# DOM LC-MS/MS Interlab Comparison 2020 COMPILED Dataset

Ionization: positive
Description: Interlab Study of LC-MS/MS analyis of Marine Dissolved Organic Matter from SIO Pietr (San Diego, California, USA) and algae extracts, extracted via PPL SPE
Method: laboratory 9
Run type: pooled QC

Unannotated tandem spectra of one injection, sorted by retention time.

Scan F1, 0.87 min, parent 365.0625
[152.0566, 100]
[153.0600, 95]
[153.0537, 32]
[97.0289, 5]
[98.0321, 5]

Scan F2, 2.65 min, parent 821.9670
[566.9539, 100]
[344.9380, 38]
[410.9420, 33]
[280.9761, 19]
[404.9982, 10]
[329.9510, 9]
[248.9862, 9]
[156.0114, 7]
[62.9950, 4]
[345.9721, 4]

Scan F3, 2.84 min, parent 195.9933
[150.0073, 100]
[139.0694, 80]
[168.0179, 50]
[138.0661, 32]
[172.9774, 19]
[149.9614, 18]
[139.0634, 12]
[56.9656, 9]
[131.9969, 8]
[125.9643, 8]

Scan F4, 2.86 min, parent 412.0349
[328.0502, 100]
[310.0396, 57]
[341.0580, 40]
[323.0475, 35]
[327.0423, 34]
[105.0338, 33]
[118.0654, 32]
[282.0450, 27]
[219.0215, 25]
[206.9977, 23]

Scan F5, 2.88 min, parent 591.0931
[328.0502, 100]
[340.0503, 55]
[310.0396, 42]
[412.0351, 28]
[323.0475, 15]
[206.9980, 13]
[341.0586, 13]
[324.0546, 12]
[282.0445, 12]
[225.0079, 11]

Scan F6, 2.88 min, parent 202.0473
[202.0474, 100]
[165.9711, 15]
[55.9352, 15]
[105.0577, 12]
[96.8816, 11]
[183.9816, 11]
[96.8782, 9]
[106.0654, 7]
[179.0032, 4]
[178.9874, 4]

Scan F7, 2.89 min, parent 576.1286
[397.0704, 100]
[254.0334, 82]
[210.0437, 60]
[415.0810, 49]
[236.0227, 48]
[327.1014, 26]
[192.0331, 22]
[228.0541, 13]
[353.0808, 8]
[345.1126, 7]

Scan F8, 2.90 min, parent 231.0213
[105.0339, 100]
[208.0055, 61]
[209.9847, 61]
[227.9952, 37]
[101.9641, 22]
[150.9841, 20]
[221.9847, 20]
[182.9738, 19]
[231.0214, 15]
[134.0601, 13]

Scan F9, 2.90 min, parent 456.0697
[270.0420, 100]
[327.0634, 87]
[371.0534, 61]
[210.0059, 53]
[105.0338, 41]
[221.0220, 29]
[228.0163, 25]
[182.0107, 24]
[253.9956, 23]
[325.0473, 11]

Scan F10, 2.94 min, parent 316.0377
[249.0085, 100]
[105.0338, 76]
[231.0212, 43]
[248.0008, 39]
[68.9232, 25]
[218.9980, 21]
[267.0194, 20]
[208.0055, 17]
[209.9848, 17]
[292.9981, 16]

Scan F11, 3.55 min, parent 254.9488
[213.9225, 100]
[231.9329, 27]
[231.8994, 25]
[236.9382, 14]
[208.8833, 13]
[254.9489, 11]
[183.9117, 9]
[195.1013, 8]
[226.9545, 8]
[232.0477, 8]

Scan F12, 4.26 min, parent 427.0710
[242.0233, 100]
[358.0495, 29]
[330.0543, 25]
[211.9765, 23]
[191.9866, 18]
[194.0022, 18]
[270.0182, 17]
[224.0127, 16]
[209.9972, 14]
[196.9895, 14]

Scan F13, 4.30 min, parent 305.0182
[235.9967, 100]
[254.0073, 61]
[209.9812, 41]
[194.9941, 27]
[181.9862, 24]
[163.9756, 22]
[177.9915, 19]
[221.9813, 19]
[208.0019, 17]
[176.9837, 16]

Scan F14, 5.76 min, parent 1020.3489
[378.0241, 100]
[275.9925, 92]
[576.2014, 33]
[696.2434, 18]
[534.1910, 11]
[287.9924, 9]
[318.0031, 9]
[360.0135, 9]
[215.9715, 9]
[299.9927, 7]

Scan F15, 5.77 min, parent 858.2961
[275.9925, 100]
[378.0241, 89]
[576.2014, 22]
[318.0030, 11]
[287.9924, 11]
[215.9715, 10]
[534.1908, 9]
[289.0004, 8]
[360.0135, 8]
[299.9925, 7]

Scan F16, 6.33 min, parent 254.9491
[213.9225, 100]
[231.9327, 24]
[236.9385, 16]
[183.9119, 14]
[254.9490, 12]
[203.9383, 11]
[201.9226, 10]
[231.8992, 10]
[195.1013, 9]
[55.9352, 9]

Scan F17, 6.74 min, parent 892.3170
[600.2740, 100]
[582.2631, 87]
[469.3308, 28]
[716.2839, 26]
[68.0068, 25]
[247.9612, 23]
[570.2631, 21]
[552.2527, 21]
[185.9610, 17]
[613.2823, 16]

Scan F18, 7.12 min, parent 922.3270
[453.3360, 100]
[566.2685, 69]
[584.2792, 59]
[700.2897, 13]
[718.3002, 8]
[435.3253, 8]
[289.9715, 8]
[579.2764, 8]
[471.3469, 7]
[592.2836, 7]

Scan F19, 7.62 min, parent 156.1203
[105.0734, 100]
[133.1044, 36]
[110.0716, 13]
[77.0423, 8]
[93.0371, 5]
[128.0891, 5]
[87.0629, 4]
[115.0940, 3]

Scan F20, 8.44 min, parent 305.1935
[137.0596, 100]
[138.0629, 35]
[152.0704, 26]
[153.0737, 16]
[151.0752, 8]
[271.0962, 4]
[168.1380, 3]
[195.0887, 3]
[262.1434, 3]

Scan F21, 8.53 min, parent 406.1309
[137.0597, 100]
[406.1308, 35]
[236.9842, 34]
[360.1238, 21]
[378.1358, 16]
[192.9946, 13]
[345.1009, 8]
[208.9893, 7]
[237.9874, 5]
[304.0627, 5]

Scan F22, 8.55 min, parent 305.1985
[137.0596, 100]
[152.0705, 43]
[153.0738, 30]
[271.0961, 16]
[151.0753, 15]
[170.1537, 10]
[195.0889, 7]
[262.1436, 6]
[133.1011, 5]
[136.0518, 5]

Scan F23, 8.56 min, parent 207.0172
[115.9642, 100]
[133.9746, 52]
[184.0014, 25]
[165.9908, 11]
[156.9904, 10]
[121.0649, 6]
[149.0958, 5]
[201.9429, 5]
[119.0856, 4]
[133.1014, 4]

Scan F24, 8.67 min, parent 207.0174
[115.9643, 100]
[133.9746, 53]
[184.0015, 29]
[165.9907, 11]
[156.9906, 8]
[149.0962, 5]
[121.0649, 4]
[155.9745, 4]
[119.0857, 3]
[123.0805, 3]

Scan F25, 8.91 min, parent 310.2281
[138.0630, 100]
[137.0597, 83]
[139.0645, 34]

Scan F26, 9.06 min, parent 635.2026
[374.9889, 100]
[635.2032, 59]
[314.9676, 48]
[335.2578, 43]
[392.9991, 35]
[409.1880, 31]
[300.9519, 23]
[617.1913, 23]
[410.1957, 22]
[235.0112, 21]

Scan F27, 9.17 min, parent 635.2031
[374.9887, 100]
[635.2017, 60]
[335.2581, 44]
[314.9677, 37]
[392.9993, 36]
[409.1871, 30]
[300.9520, 29]
[617.1932, 25]
[410.1957, 22]
[338.9679, 20]

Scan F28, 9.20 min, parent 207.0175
[115.9643, 100]
[133.9747, 42]
[184.0014, 25]
[165.9909, 13]
[156.9905, 8]
[155.9746, 5]
[153.9591, 3]
[116.9721, 3]

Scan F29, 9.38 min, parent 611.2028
[374.9888, 100]
[314.9675, 58]
[611.2032, 46]
[392.9995, 31]
[385.1882, 28]
[338.9675, 25]
[386.1955, 25]
[235.0110, 23]
[311.2582, 23]
[300.9521, 21]

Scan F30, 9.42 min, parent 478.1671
[414.1239, 100]
[432.1347, 92]
[334.1671, 25]
[437.1399, 24]
[311.1507, 15]
[205.0520, 14]
[396.1127, 6]
[116.9722, 5]
[191.0361, 5]
[247.0988, 5]

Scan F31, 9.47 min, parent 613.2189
[374.9887, 100]
[314.9676, 63]
[613.2192, 32]
[392.9994, 30]
[235.0109, 25]
[300.9521, 24]
[338.9677, 24]
[313.2733, 23]
[166.9848, 20]
[200.9691, 20]

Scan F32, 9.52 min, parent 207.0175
[115.9643, 100]
[133.9747, 36]
[184.0015, 24]
[165.9909, 11]
[156.9908, 5]
[155.9747, 5]
[149.0234, 4]
[153.9590, 3]
[179.0855, 3]

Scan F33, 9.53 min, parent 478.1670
[432.1350, 100]
[414.1240, 94]
[437.1406, 24]
[334.1677, 23]
[205.0521, 14]
[233.0834, 10]
[246.0910, 10]
[396.1115, 9]
[247.0990, 7]
[409.1191, 7]

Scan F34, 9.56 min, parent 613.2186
[374.9887, 100]
[314.9676, 59]
[392.9993, 30]
[235.0109, 28]
[613.2187, 27]
[338.9678, 25]
[300.9520, 25]
[313.2734, 23]
[553.1976, 21]
[166.9848, 21]

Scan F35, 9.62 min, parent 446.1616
[115.9643, 100]
[213.9312, 62]
[133.9746, 53]
[231.9418, 45]
[155.9953, 35]
[377.1136, 34]
[382.1199, 29]
[241.1094, 28]
[400.1288, 25]
[145.0157, 21]

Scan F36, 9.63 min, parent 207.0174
[115.9643, 100]
[133.9747, 31]
[184.0015, 24]
[67.9752, 12]
[156.9906, 8]
[165.9910, 8]
[142.9751, 3]
[96.8803, 3]
[155.9747, 3]

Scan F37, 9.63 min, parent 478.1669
[414.1240, 100]
[432.1349, 98]
[437.1403, 26]
[334.1679, 22]
[233.0833, 13]
[96.8790, 13]
[205.0523, 11]
[246.0910, 11]
[409.1194, 10]
[191.0363, 10]

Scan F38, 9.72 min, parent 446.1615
[115.9643, 100]
[213.9313, 52]
[231.9418, 47]
[133.9746, 44]
[377.1135, 38]
[241.1093, 38]
[155.9952, 32]
[382.1189, 28]
[400.1293, 22]
[282.1361, 20]

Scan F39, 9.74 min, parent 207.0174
[115.9643, 100]
[133.9746, 31]
[184.0014, 25]
[165.9909, 11]
[156.9905, 5]
[116.9721, 4]
[155.9744, 4]
[153.9590, 3]

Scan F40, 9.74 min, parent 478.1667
[414.1236, 100]
[432.1346, 98]
[437.1403, 24]
[233.0833, 16]
[334.1678, 15]
[219.0678, 13]
[246.0908, 11]
[232.0751, 11]
[191.0362, 9]
[409.1186, 9]

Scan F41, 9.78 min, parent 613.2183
[374.9887, 100]
[314.9676, 63]
[392.9992, 32]
[313.2734, 28]
[613.2188, 27]
[235.0109, 26]
[338.9676, 25]
[300.9519, 25]
[200.9691, 23]
[553.1975, 22]

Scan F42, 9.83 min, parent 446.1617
[115.9642, 100]
[213.9313, 58]
[133.9746, 48]
[231.9417, 43]
[241.1094, 37]
[155.9953, 34]
[377.1133, 33]
[145.0156, 25]
[400.1290, 22]
[382.1191, 18]

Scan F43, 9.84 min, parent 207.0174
[115.9643, 100]
[133.9747, 31]
[184.0014, 27]
[165.9909, 9]
[156.9906, 7]
[96.8790, 4]

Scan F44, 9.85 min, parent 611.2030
[374.9886, 100]
[611.2029, 76]
[311.2578, 63]
[372.9882, 53]
[313.2733, 51]
[314.9674, 44]
[392.9992, 40]
[386.1958, 32]
[593.1914, 30]
[298.9514, 29]

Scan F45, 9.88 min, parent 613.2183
[374.9887, 100]
[314.9676, 61]
[392.9992, 34]
[338.9677, 27]
[613.2196, 26]
[313.2734, 26]
[235.0109, 25]
[300.9520, 22]
[200.9690, 21]
[553.1985, 21]

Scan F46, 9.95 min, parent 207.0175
[115.9643, 100]
[133.9746, 33]
[184.0014, 26]
[165.9908, 11]
[156.9907, 7]

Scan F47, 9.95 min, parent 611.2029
[374.9886, 100]
[611.2026, 65]
[311.2577, 58]
[314.9676, 42]
[392.9992, 37]
[386.1958, 29]
[593.1921, 29]
[300.9519, 25]
[385.1863, 25]
[200.9691, 23]

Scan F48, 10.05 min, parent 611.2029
[374.9886, 100]
[611.2026, 70]
[311.2578, 63]
[314.9676, 45]
[392.9993, 39]
[593.1924, 33]
[273.1119, 33]
[386.1958, 30]
[300.9520, 27]
[385.1878, 27]

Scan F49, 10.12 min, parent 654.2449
[374.9886, 100]
[313.2734, 82]
[613.2181, 76]
[314.9675, 63]
[392.9998, 39]
[200.9692, 29]
[595.2086, 28]
[300.9520, 23]
[235.0109, 22]
[338.9673, 22]

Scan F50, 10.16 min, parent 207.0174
[115.9643, 100]
[133.9746, 30]
[184.0014, 20]
[165.9908, 9]
[156.9904, 6]

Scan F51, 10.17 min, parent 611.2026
[273.1119, 100]
[271.0962, 27]
[374.9887, 25]
[259.0963, 17]
[611.2027, 16]
[311.2578, 15]
[314.9676, 12]
[392.9991, 10]
[593.1921, 8]
[385.1868, 7]

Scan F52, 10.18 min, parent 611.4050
[273.1118, 100]
[271.0962, 26]
[374.9885, 23]
[259.0962, 16]
[311.2577, 14]
[314.9675, 12]
[392.9991, 9]
[313.2733, 7]
[593.1924, 7]
[300.9520, 6]

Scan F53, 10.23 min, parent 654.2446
[374.9887, 100]
[313.2734, 76]
[613.2182, 73]
[314.9677, 49]
[392.9997, 38]
[67.8805, 33]
[300.9521, 24]
[595.2079, 24]
[338.9677, 24]
[200.9692, 21]

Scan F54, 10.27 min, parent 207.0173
[115.9643, 100]
[133.9747, 38]
[184.0015, 27]
[165.9909, 11]
[156.9905, 8]
[116.9721, 3]

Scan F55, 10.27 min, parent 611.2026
[374.9886, 100]
[313.2733, 74]
[611.2034, 71]
[311.2578, 60]
[372.9883, 50]
[314.9674, 45]
[392.9991, 39]
[593.1920, 33]
[198.9687, 31]
[273.1119, 30]

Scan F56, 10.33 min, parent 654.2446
[374.9886, 100]
[313.2733, 73]
[613.2179, 69]
[314.9673, 40]
[392.9990, 38]
[595.2081, 28]
[338.9674, 24]
[300.9518, 21]
[200.9691, 19]
[235.0106, 16]

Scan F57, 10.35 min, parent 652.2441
[313.2735, 100]
[385.9967, 76]
[372.9883, 68]
[611.2178, 67]
[265.9543, 46]
[298.9516, 23]
[198.9688, 21]
[624.2274, 16]
[336.9671, 15]
[262.9298, 15]

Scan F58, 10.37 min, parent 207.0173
[115.9642, 100]
[133.9746, 37]
[184.0014, 24]
[165.9909, 10]
[156.9905, 8]
[142.9748, 4]
[116.9720, 3]

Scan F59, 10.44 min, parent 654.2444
[374.9886, 100]
[313.2733, 86]
[613.2180, 74]
[314.9676, 45]
[392.9994, 41]
[300.9520, 27]
[595.2077, 26]
[235.0108, 22]
[338.9676, 21]
[200.9690, 21]

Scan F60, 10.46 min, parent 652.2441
[313.2735, 100]
[372.9883, 88]
[385.9963, 86]
[611.2181, 70]
[265.9542, 48]
[198.9686, 38]
[96.8802, 36]
[298.9514, 33]
[329.1761, 22]
[262.9303, 21]

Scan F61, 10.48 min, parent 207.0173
[115.9642, 100]
[133.9746, 32]
[184.0014, 22]
[165.9909, 10]
[156.9904, 8]
[116.9719, 4]
[142.9749, 3]

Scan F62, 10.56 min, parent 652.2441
[313.2734, 100]
[372.9883, 67]
[611.2178, 61]
[385.9964, 52]
[265.9541, 35]
[198.9686, 32]
[298.9514, 30]
[262.9303, 28]
[336.9668, 21]
[329.1772, 19]

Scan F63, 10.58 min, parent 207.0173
[115.9643, 100]
[133.9746, 30]
[184.0014, 26]
[165.9910, 12]
[156.9903, 6]

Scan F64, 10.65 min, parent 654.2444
[374.9885, 100]
[613.2180, 77]
[313.2733, 71]
[314.9674, 41]
[392.9990, 35]
[581.2415, 35]
[595.2066, 28]
[637.3045, 22]
[338.9673, 21]
[200.9691, 19]

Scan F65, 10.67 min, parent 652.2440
[313.2733, 100]
[372.9882, 70]
[611.2181, 58]
[385.9965, 43]
[198.9685, 24]
[298.9517, 21]
[265.9543, 21]
[329.1766, 18]
[336.9671, 15]
[262.9306, 15]

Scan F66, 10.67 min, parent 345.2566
[156.1382, 100]
[57.0706, 96]
[100.0761, 14]

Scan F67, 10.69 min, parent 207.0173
[115.9643, 100]
[133.9746, 33]
[184.0014, 23]
[165.9908, 10]
[156.9905, 8]
[116.9721, 4]
[96.8796, 3]
[142.9752, 3]

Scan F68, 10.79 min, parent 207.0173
[115.9642, 100]
[133.9746, 42]
[184.0014, 27]
[165.9908, 13]
[156.9904, 11]
[207.0172, 3]

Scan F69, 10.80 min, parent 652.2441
[313.2730, 100]
[372.9879, 64]
[611.2180, 44]
[298.9518, 29]
[198.9685, 24]
[385.9966, 23]
[329.1760, 20]
[262.9301, 18]
[265.9539, 17]
[312.9666, 16]

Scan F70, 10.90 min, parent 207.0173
[115.9642, 100]
[133.9746, 50]
[184.0014, 27]
[156.9907, 12]
[165.9909, 10]
[207.0177, 5]
[142.9750, 3]

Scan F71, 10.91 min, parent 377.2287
[57.0706, 100]
[156.1382, 97]
[100.0761, 15]

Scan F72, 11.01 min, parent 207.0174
[115.9643, 100]
[133.9747, 60]
[184.0014, 26]
[156.9906, 15]
[165.9910, 10]
[89.0602, 6]

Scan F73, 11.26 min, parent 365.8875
[129.9876, 100]
[62.9825, 20]
[90.9771, 5]
[96.8808, 5]
[197.9747, 5]

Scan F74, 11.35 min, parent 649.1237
[649.1221, 100]
[96.8811, 38]
[389.1930, 27]
[537.2090, 10]
[96.8777, 10]
[277.0678, 9]
[226.7945, 8]
[226.8032, 7]
[260.7169, 7]
[251.2336, 6]

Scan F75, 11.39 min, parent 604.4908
[604.4908, 100]
[362.2655, 12]
[96.8798, 3]
[484.6671, 1]
[572.2426, 1]
[555.6321, 1]
[186.0313, 1]
[380.1055, 1]
[84.0494, 1]
[287.0561, 1]

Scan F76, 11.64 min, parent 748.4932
[748.4933, 100]
[62.9824, 16]
[104.9925, 13]
[160.9817, 12]
[730.4820, 12]
[346.2693, 7]
[120.9874, 7]
[460.3015, 4]
[688.4708, 3]
[592.4886, 3]

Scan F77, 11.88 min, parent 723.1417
[96.8798, 100]
[129.9875, 22]
[723.1450, 21]
[631.2653, 16]
[304.2099, 14]
[711.3643, 13]
[543.5851, 13]
[128.8275, 13]
[491.9243, 13]
[103.9254, 12]

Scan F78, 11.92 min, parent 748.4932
[748.4930, 100]
[160.9819, 17]
[62.9823, 15]
[730.4818, 13]
[104.9923, 13]
[346.2682, 11]
[592.4895, 9]
[116.9923, 5]
[120.9872, 5]
[460.2997, 4]

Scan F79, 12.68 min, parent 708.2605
[601.2623, 100]
[495.2657, 32]
[551.3281, 18]
[439.2030, 18]
[663.4529, 16]
[607.3904, 15]
[345.0223, 8]
[383.1406, 5]
[270.9860, 5]
[96.8804, 3]

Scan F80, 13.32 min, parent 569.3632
[569.3600, 100]
[96.8806, 49]
[329.1542, 15]
[227.1149, 12]
[227.1246, 5]
[116.9924, 4]
[559.6711, 4]
[487.7912, 4]
[53.0186, 4]
[342.8793, 4]

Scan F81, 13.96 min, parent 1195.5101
[617.2361, 100]
[1195.5101, 43]
[601.2622, 14]

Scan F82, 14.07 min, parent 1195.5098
[617.2361, 100]
[1195.5099, 42]
[601.2625, 14]

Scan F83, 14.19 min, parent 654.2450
[374.9886, 100]
[313.2733, 81]
[613.2184, 73]
[314.9676, 46]
[392.9996, 45]
[300.9520, 28]
[595.2078, 21]
[338.9682, 21]
[356.9775, 19]
[200.9691, 18]

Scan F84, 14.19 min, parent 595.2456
[595.2455, 100]
[282.9792, 28]
[313.2047, 13]
[300.9898, 13]
[264.9686, 13]
[201.0068, 8]
[331.2153, 8]
[369.2307, 6]
[182.9964, 5]
[161.0119, 4]

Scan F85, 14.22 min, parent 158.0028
[125.0026, 100]
[106.9923, 34]
[97.0080, 24]
[134.9725, 9]
[148.0184, 7]
[116.9621, 6]
[78.9976, 4]
[130.0080, 3]

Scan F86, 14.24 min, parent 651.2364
[371.9804, 100]
[313.2732, 49]
[341.2676, 29]
[329.1768, 15]
[205.9867, 9]
[187.9769, 9]
[444.2170, 7]
[472.2114, 7]
[610.2166, 7]
[96.8794, 6]
